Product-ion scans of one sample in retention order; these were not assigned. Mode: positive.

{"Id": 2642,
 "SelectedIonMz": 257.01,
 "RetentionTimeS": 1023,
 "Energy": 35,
 "peaks": [[239.09, 10000], [229.24, 4299], [210.94, 1931], [220.14, 1835], [131.10, 1792], [124.97, 1752], [196.15, 1743], [213.05, 1667], [238.15, 1650], [155.06, 1569], [177.27, 1392], [210.16, 1377], [87.90, 1245], [169.05, 1198], [163.07, 1155], [124.13, 1077], [130.01, 1054], [197.11, 1039], [143.13, 903], [240.24, 898], [201.07, 853], [134.92, 811], [228.46, 767], [152.00, 757], [113.78, 705], [122.20, 701], [248.60, 695], [153.03, 689], [173.14, 682], [187.21, 679], [215.09, 676], [192.50, 665], [88.93, 647], [146.05, 638], [220.87, 592], [170.94, 583]]}

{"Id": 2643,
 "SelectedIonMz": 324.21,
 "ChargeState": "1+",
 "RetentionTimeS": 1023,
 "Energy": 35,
 "peaks": [[268.09, 10000], [212.09, 294]]}

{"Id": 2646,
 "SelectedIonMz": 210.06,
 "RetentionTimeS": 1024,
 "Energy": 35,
 "peaks": [[192.82, 10000], [174.97, 601]]}

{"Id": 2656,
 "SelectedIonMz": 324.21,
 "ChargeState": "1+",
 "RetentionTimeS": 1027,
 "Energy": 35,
 "peaks": [[268.14, 10000], [212.00, 297]]}

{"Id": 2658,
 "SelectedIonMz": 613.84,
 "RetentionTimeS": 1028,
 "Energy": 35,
 "peaks": [[484.25, 10000], [358.10, 2480], [437.04, 2324], [485.19, 2164], [355.23, 2031], [568.27, 1857], [595.07, 1576], [421.09, 1572], [349.46, 1210], [403.34, 1013], [247.18, 959], [393.95, 938], [176.91, 885], [404.40, 773], [397.20, 731], [410.31, 671], [515.27, 623], [373.92, 580], [281.10, 559], [307.18, 559], [422.29, 484], [288.06, 482], [472.88, 413], [466.14, 328], [377.08, 302], [415.16, 301], [367.22, 300], [595.95, 300], [444.05, 257], [516.00, 233]]}

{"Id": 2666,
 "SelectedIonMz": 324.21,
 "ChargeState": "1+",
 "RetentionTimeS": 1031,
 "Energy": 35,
 "peaks": [[268.10, 10000], [212.02, 326]]}

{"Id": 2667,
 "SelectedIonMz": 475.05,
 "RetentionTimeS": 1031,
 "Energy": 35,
 "peaks": [[256.97, 10000], [456.05, 2433], [457.14, 2366], [377.04, 2151], [466.22, 1428], [414.93, 1129], [447.32, 987], [366.90, 861], [414.06, 856], [436.99, 727], [428.95, 726], [244.08, 706], [272.37, 670], [345.33, 585], [376.33, 531], [331.31, 527], [412.95, 512], [372.03, 489], [245.23, 479], [184.68, 453], [400.11, 452], [302.78, 415], [246.08, 356], [179.09, 321], [324.01, 320], [433.96, 283], [388.98, 249], [365.11, 209]]}

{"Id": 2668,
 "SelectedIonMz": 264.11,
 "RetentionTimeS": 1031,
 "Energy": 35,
 "peaks": [[245.93, 10000], [249.02, 3936], [235.92, 2759], [254.79, 2693], [218.06, 2595], [240.91, 1683], [203.94, 1659], [227.98, 1560], [246.98, 1382], [219.17, 829], [239.27, 797], [132.85, 768], [151.20, 671], [200.94, 668], [220.09, 646], [173.92, 603], [176.96, 563], [196.10, 544], [177.78, 432], [106.98, 414], [221.26, 414], [197.01, 411], [255.62, 365], [136.92, 272], [251.89, 267], [191.76, 263], [149.94, 242], [185.95, 241], [92.79, 206], [189.87, 206], [209.13, 206], [136.04, 206]]}

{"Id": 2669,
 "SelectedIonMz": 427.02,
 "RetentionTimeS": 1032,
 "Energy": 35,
 "peaks": [[336.77, 10000], [408.98, 9468], [318.94, 8804], [366.94, 8169], [306.95, 7085], [298.00, 3108], [391.08, 1796], [330.93, 744], [321.05, 528], [382.90, 457], [364.80, 326], [396.84, 270], [407.57, 253], [360.73, 205]]}

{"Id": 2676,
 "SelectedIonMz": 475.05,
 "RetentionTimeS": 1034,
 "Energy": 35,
 "peaks": [[256.98, 10000], [456.72, 2170], [376.86, 1222], [258.07, 498], [386.63, 460], [371.30, 450], [282.81, 414], [195.10, 334], [316.20, 291], [439.05, 282], [343.23, 269], [345.00, 264], [245.41, 251], [295.09, 208]]}

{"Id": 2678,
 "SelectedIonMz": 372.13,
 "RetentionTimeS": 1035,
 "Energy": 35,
 "peaks": [[136.91, 10000], [153.73, 2576], [235.97, 303], [354.08, 214]]}

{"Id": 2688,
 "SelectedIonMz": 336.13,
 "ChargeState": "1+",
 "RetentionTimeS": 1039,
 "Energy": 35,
 "peaks": [[117.89, 10000], [318.12, 244]]}

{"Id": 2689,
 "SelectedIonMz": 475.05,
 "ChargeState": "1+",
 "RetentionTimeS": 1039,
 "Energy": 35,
 "peaks": [[257.00, 10000], [457.13, 4702], [376.93, 1004], [428.89, 977], [209.18, 784], [366.27, 662], [345.28, 565], [371.19, 536], [386.34, 525], [439.03, 499], [253.22, 488], [430.52, 487], [213.03, 482], [415.04, 475], [148.92, 392], [305.39, 374], [227.03, 362], [438.25, 299], [411.24, 271], [458.19, 239], [454.64, 215]]}

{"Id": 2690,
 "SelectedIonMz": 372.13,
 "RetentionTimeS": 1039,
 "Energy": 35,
 "peaks": [[136.88, 10000], [153.64, 2147], [327.09, 207]]}

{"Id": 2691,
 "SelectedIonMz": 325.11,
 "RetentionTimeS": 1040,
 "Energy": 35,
 "peaks": [[268.16, 10000], [269.21, 2283], [288.81, 669], [212.10, 405], [270.90, 238], [96.81, 220]]}

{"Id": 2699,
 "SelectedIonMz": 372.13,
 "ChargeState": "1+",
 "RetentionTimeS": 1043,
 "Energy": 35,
 "peaks": [[136.89, 10000], [153.82, 1848], [153.12, 280], [121.94, 233]]}

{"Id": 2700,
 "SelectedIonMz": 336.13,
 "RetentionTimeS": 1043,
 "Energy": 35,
 "peaks": [[117.96, 10000], [289.95, 303], [317.92, 271]]}

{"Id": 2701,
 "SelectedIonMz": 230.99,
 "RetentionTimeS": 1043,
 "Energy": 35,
 "peaks": [[213.07, 10000], [185.06, 3296], [212.09, 2554], [130.97, 2402], [186.53, 1958], [195.04, 1722], [182.98, 1678], [202.89, 1617], [126.88, 1321], [222.00, 1229], [144.91, 1169], [210.31, 1051], [168.96, 1029], [114.75, 1010], [158.86, 997], [207.56, 936], [170.97, 853], [201.93, 791], [183.98, 486], [152.86, 473], [189.12, 458], [99.00, 432], [98.01, 402], [149.07, 393], [135.06, 382], [151.65, 339], [147.90, 304], [174.80, 291], [140.89, 289], [165.11, 280], [146.74, 272], [86.06, 259]]}

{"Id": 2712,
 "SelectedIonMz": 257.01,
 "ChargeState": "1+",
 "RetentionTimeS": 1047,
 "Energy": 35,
 "peaks": [[239.11, 10000], [238.09, 8716], [123.96, 4216], [196.09, 4043], [196.95, 3828], [124.91, 3411], [154.99, 3140], [130.93, 2947], [211.05, 2888], [140.94, 2805], [229.10, 2328], [151.14, 2280], [144.62, 1951], [228.26, 1921], [220.96, 1853], [248.06, 1722], [129.98, 1719], [210.14, 1621], [187.23, 1594], [113.96, 1591], [257.08, 1509], [220.14, 1429], [98.99, 1334], [200.05, 1270], [111.86, 1248], [176.31, 1145], [135.24, 997], [212.04, 996], [214.74, 995], [150.04, 949], [132.80, 859], [183.06, 789], [156.72, 786], [96.96, 750], [90.91, 726], [158.95, 688]]}

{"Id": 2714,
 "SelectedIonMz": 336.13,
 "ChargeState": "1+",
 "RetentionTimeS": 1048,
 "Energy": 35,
 "peaks": [[117.86, 10000], [318.04, 536], [195.00, 247]]}

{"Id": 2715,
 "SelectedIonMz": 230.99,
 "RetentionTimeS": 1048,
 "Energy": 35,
 "peaks": [[213.13, 10000], [212.10, 5454], [202.99, 2327], [130.90, 2129], [194.99, 1783], [185.05, 1500], [202.12, 1443], [165.88, 1436], [158.87, 1432], [189.14, 1204], [140.96, 1185], [183.11, 1168], [214.14, 1166], [170.87, 1053], [140.08, 723], [121.01, 721], [126.79, 714], [184.07, 678], [201.08, 676], [190.06, 635], [182.19, 633], [114.84, 561], [130.26, 520], [111.93, 518], [187.22, 500], [198.99, 473], [124.91, 427], [167.99, 416], [161.11, 396], [142.89, 389], [123.81, 380], [141.92, 337], [175.83, 325], [193.88, 287], [145.05, 285], [139.24, 281]]}

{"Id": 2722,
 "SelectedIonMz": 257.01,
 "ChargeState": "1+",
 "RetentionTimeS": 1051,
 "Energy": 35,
 "peaks": [[229.14, 10000], [239.03, 9580], [238.19, 7695], [186.98, 4973], [210.20, 4438], [131.06, 3540], [155.11, 2629], [196.12, 2517], [197.14, 1815], [234.02, 1804], [198.88, 1772], [146.29, 1572], [221.25, 1409], [129.95, 1324], [160.85, 1189], [142.95, 1107], [228.07, 1083], [225.57, 1069], [256.89, 1055], [142.01, 1027], [209.15, 1000], [168.99, 929], [141.00, 923], [172.17, 908], [220.08, 867], [76.04, 818], [123.92, 804], [195.01, 796], [163.03, 770], [211.10, 745], [201.33, 712], [179.25, 708], [215.23, 701], [213.09, 690], [110.91, 676], [174.89, 575]]}

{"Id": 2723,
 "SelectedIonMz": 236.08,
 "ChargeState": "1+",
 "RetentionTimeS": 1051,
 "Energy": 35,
 "peaks": [[200.88, 10000], [218.04, 489], [166.04, 485], [179.04, 309], [218.88, 205]]}

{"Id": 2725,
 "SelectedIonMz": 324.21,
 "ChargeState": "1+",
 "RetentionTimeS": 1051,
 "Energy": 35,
 "peaks": [[268.12, 10000], [212.04, 301]]}

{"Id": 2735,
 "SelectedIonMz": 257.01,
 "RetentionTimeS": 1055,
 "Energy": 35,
 "peaks": [[239.10, 10000], [247.84, 4548], [155.04, 4390], [196.98, 2776], [211.03, 2769], [212.94, 2000], [210.13, 1915], [124.12, 1602], [215.45, 1396], [228.07, 1364], [229.18, 1290], [238.17, 1265], [115.94, 1257], [112.84, 1201], [103.01, 1155], [130.03, 991], [201.20, 972], [235.05, 921], [125.03, 853], [181.88, 803], [184.98, 769], [139.20, 768], [212.24, 765], [94.92, 757], [96.88, 676], [227.12, 651], [117.60, 620], [156.17, 606], [128.21, 594], [84.97, 585], [123.05, 579], [165.06, 541], [191.84, 524], [87.71, 517], [196.03, 504], [166.03, 492]]}

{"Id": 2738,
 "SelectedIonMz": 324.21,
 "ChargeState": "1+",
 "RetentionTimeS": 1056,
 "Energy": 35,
 "peaks": [[268.12, 10000], [212.09, 392]]}

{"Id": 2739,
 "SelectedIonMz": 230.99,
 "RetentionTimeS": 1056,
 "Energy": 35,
 "peaks": [[213.00, 10000], [212.02, 5801], [114.83, 3059], [194.96, 2493], [184.97, 2214], [203.05, 2106], [158.86, 1768], [144.19, 1694], [182.93, 1478], [184.00, 1255], [126.81, 1144], [143.02, 1103], [130.97, 1060], [202.00, 998], [214.00, 856], [160.34, 728], [170.98, 671], [140.90, 644], [190.09, 618], [224.87, 587], [201.02, 579], [139.95, 560], [186.07, 560], [181.00, 543], [187.15, 542], [97.94, 517], [116.28, 491], [136.93, 432], [167.06, 430], [132.86, 429], [151.98, 418], [188.06, 366], [98.86, 363], [83.87, 352], [71.90, 325], [94.98, 324]]}

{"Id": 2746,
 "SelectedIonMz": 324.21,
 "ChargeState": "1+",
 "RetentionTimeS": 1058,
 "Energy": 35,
 "peaks": [[268.14, 10000], [212.09, 276]]}

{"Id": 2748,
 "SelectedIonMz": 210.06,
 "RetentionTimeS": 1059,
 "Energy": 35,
 "peaks": [[192.84, 10000], [174.95, 653]]}

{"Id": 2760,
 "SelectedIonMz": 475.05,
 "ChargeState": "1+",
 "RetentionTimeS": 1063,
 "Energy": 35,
 "peaks": [[257.04, 10000], [457.12, 6104], [377.01, 4946], [439.07, 2603], [281.01, 1458], [378.17, 1242], [371.15, 1212], [405.33, 1178], [187.16, 1154], [345.96, 1017], [416.10, 912], [345.08, 775], [369.57, 640], [195.18, 613], [256.31, 599], [268.15, 531], [236.97, 496], [317.19, 441], [314.78, 422], [415.04, 327], [262.19, 307], [356.17, 307], [228.17, 272], [309.18, 253], [429.24, 237], [302.86, 217]]}

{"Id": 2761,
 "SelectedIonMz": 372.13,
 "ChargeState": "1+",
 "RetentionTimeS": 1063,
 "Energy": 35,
 "peaks": [[136.92, 10000], [153.84, 2195], [153.15, 279], [284.09, 211]]}

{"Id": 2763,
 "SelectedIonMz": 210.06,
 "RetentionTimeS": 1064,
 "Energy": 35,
 "peaks": [[192.80, 10000], [174.96, 604]]}

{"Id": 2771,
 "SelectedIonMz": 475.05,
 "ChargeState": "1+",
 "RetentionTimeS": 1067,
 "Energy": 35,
 "peaks": [[256.98, 10000], [377.06, 3542], [346.05, 2805], [457.21, 2428], [227.98, 1503], [379.15, 1265], [456.49, 1002], [385.20, 994], [429.42, 879], [302.25, 703], [384.41, 635], [309.41, 593], [344.99, 544], [316.45, 479], [474.95, 445], [433.04, 443], [207.77, 421], [438.77, 382], [369.22, 362], [343.31, 340], [299.28, 296], [329.14, 296], [401.89, 283], [289.24, 280], [258.13, 232]]}

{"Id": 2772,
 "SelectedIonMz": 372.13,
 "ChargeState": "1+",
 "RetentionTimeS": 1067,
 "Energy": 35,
 "peaks": [[136.94, 10000], [153.65, 2380], [284.11, 357], [236.11, 302]]}

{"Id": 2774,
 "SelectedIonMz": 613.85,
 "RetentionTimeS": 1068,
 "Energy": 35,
 "peaks": [[484.06, 10000], [421.02, 7256], [437.08, 4641], [595.32, 4470], [355.23, 3308], [504.60, 3015], [485.38, 2732], [433.16, 1614], [538.08, 1334], [578.29, 1256], [403.15, 995], [515.69, 980], [427.21, 978], [505.95, 950], [596.43, 848], [381.12, 843], [523.19, 840], [327.09, 760], [415.34, 756], [404.33, 736], [369.37, 728], [569.72, 626], [235.15, 617], [429.31, 598], [567.44, 566], [503.99, 514], [568.49, 507], [597.22, 489], [478.23, 460], [371.17, 451], [305.38, 451], [525.37, 427], [425.62, 423], [535.75, 408], [397.15, 314], [395.30, 313]]}

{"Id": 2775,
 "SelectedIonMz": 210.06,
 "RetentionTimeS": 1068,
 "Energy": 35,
 "peaks": [[192.80, 10000], [174.90, 545]]}

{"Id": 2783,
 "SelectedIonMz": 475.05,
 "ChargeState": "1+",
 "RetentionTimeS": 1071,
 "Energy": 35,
 "peaks": [[256.88, 10000], [456.98, 6294], [377.14, 4958], [378.83, 2124], [345.73, 1885], [409.96, 1852], [343.05, 1692], [466.64, 1569], [309.36, 1376], [299.16, 1049], [428.94, 1005], [421.18, 1002], [359.12, 981], [316.91, 973], [439.22, 812], [359.81, 756], [413.15, 712], [279.06, 508], [427.03, 481], [248.37, 338], [221.97, 336], [402.94, 335], [282.85, 314], [354.06, 314], [396.13, 314], [318.16, 302], [324.49, 302], [255.03, 294], [265.13, 293], [362.98, 293], [288.12, 273]]}

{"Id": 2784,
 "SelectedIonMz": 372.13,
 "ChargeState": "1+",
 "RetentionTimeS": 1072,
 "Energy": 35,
 "peaks": [[137.00, 10000], [153.74, 1821], [284.08, 392], [236.02, 287], [327.16, 216]]}

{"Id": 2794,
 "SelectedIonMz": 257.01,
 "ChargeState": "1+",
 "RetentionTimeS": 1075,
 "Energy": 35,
 "peaks": [[239.15, 10000], [154.98, 4348], [247.67, 4160], [229.23, 3962], [197.08, 3650], [237.96, 3108], [211.17, 2812], [196.15, 2686], [213.06, 2148], [221.04, 2130], [187.05, 2092], [191.96, 2085], [124.81, 2050], [201.05, 1998], [123.74, 1855], [212.16, 1560], [209.93, 1523], [228.48, 1467], [116.08, 1370], [240.17, 1161], [113.97, 1124], [215.24, 1124], [209.12, 1120], [149.24, 949], [119.05, 928], [156.12, 906], [176.90, 763], [185.95, 756], [161.08, 732], [158.95, 723], [203.25, 717], [225.14, 714], [185.09, 662], [174.89, 661], [130.06, 656], [110.08, 602]]}

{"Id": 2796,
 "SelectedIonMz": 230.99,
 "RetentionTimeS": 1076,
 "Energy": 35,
 "peaks": [[213.12, 10000], [185.00, 7192], [212.30, 6860], [202.16, 3044], [194.91, 2947], [130.80, 2546], [203.08, 2408], [189.73, 2372], [184.07, 2197], [183.07, 1886], [170.96, 1697], [114.70, 1315], [193.98, 1119], [214.04, 1002], [173.13, 945], [126.59, 909], [98.54, 908], [152.97, 895], [166.03, 847], [133.00, 843], [168.97, 836], [186.97, 805], [175.03, 791], [177.05, 735], [185.95, 667], [200.98, 629], [167.00, 564], [139.97, 537], [140.96, 522], [174.37, 506], [158.46, 506], [155.02, 491], [143.99, 479], [85.93, 462], [170.02, 455], [144.96, 454]]}

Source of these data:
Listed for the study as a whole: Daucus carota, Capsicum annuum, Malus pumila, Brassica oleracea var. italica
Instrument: LTQ-FT (Thermo Fisher Scientific)
This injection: tissue: fruit; isolate: KDRI2022_SE62_KP008; organism: Capsicum annuum
Study: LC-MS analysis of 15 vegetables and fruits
